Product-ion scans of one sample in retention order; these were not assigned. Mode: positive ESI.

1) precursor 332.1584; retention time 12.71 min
105.0330 107
112.0138 15
149.0180 27
149.0603 999
149.1197 21
150.0631 170
165.0454 14
197.0122 19
198.9674 16
202.8561 19
215.0222 12
217.0741 18
230.0712 15
239.8884 11
252.9003 21
262.9285 14
268.8955 11
285.0657 13
285.9004 16
293.8746 16
308.8878 19
312.6700 21
315.1205 17
328.8303 22

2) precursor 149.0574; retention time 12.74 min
97.9905 9
105.0339 187
117.0235 12
120.0231 12
149.0595 999

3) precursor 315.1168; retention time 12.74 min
104.9589 11
105.0336 105
106.0370 25
118.9230 10
149.0601 999
150.0627 135
197.1297 10
203.0646 10
313.2492 13

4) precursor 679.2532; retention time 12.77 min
77.0403 44
149.0424 79
157.9694 42
171.1363 36
200.9734 44
202.0386 42
306.8346 42
337.0114 36
337.0636 183
337.1054 685
338.1078 310
365.0727 87
365.1369 999
366.1376 413
367.1379 46
373.9163 46
384.2250 40
386.9811 38
458.7337 40
480.8408 42
522.6427 66
523.0547 46
530.7609 42
556.7456 56
568.7533 66
616.2230 60
633.4095 52
652.8514 48

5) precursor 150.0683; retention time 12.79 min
96.9849 61
105.0344 999
121.0288 50
146.0279 50

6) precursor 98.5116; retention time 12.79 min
86.9857 866
87.0026 999
96.0080 933

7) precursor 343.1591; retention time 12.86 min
79.0825 16
105.0344 194
106.0323 20
149.0613 32
151.0558 25
163.0338 22
163.0762 999
164.0789 182
165.0819 23
196.0034 20
197.0828 14
215.0031 20
218.1736 20
228.8775 18
240.9097 17
266.8792 22
275.0918 19
283.0403 27
284.0481 23
286.8916 19
289.8114 23
298.0986 23
298.8788 23
317.3590 19
338.7998 17
341.2608 16

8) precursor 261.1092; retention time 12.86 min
105.0363 62
130.0580 52
136.9304 52
148.0704 46
172.9467 41
194.0142 42
207.1470 108
242.1094 42
242.8997 44
249.9890 50
259.0881 56
261.1122 999

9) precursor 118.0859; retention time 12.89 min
105.5219 79
118.0874 999

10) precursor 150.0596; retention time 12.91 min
77.0394 91
93.0193 91
105.0341 999
106.0364 58
115.8949 58
150.0635 565

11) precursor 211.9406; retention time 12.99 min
84.9605 50
105.0348 662
106.0369 35
135.1185 29
143.9977 68
149.0593 999
150.0617 195
150.9389 29
151.0396 22
164.9968 38
179.1108 31
211.9430 46

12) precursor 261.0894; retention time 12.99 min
85.0557 749
190.9410 562
202.9052 874
221.8810 687
226.8809 874
235.0512 593
240.9128 999
246.0861 780

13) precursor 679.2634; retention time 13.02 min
114.0574 31
120.1121 33
222.0179 44
233.0771 39
284.0164 27
337.1071 356
338.0745 43
338.1093 175
365.1387 999
366.0937 27
366.1407 166
367.1418 34
371.0771 27
395.8827 44
396.7695 30
428.0238 33
435.5127 40
462.6902 30
466.8351 36
467.0174 44
489.0529 29
491.4570 31
513.6713 33
531.9288 31
548.4370 43
566.8695 39
630.9698 30
642.7330 37

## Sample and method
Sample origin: Homo sapiens
Instrument: maXis
Preparation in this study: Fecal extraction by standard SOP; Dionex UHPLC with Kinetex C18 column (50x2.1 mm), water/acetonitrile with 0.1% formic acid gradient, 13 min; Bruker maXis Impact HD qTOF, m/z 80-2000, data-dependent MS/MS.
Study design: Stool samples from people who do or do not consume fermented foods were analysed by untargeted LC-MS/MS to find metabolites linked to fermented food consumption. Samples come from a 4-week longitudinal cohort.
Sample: material: feces
Study: Danone fermentation study
MassIVE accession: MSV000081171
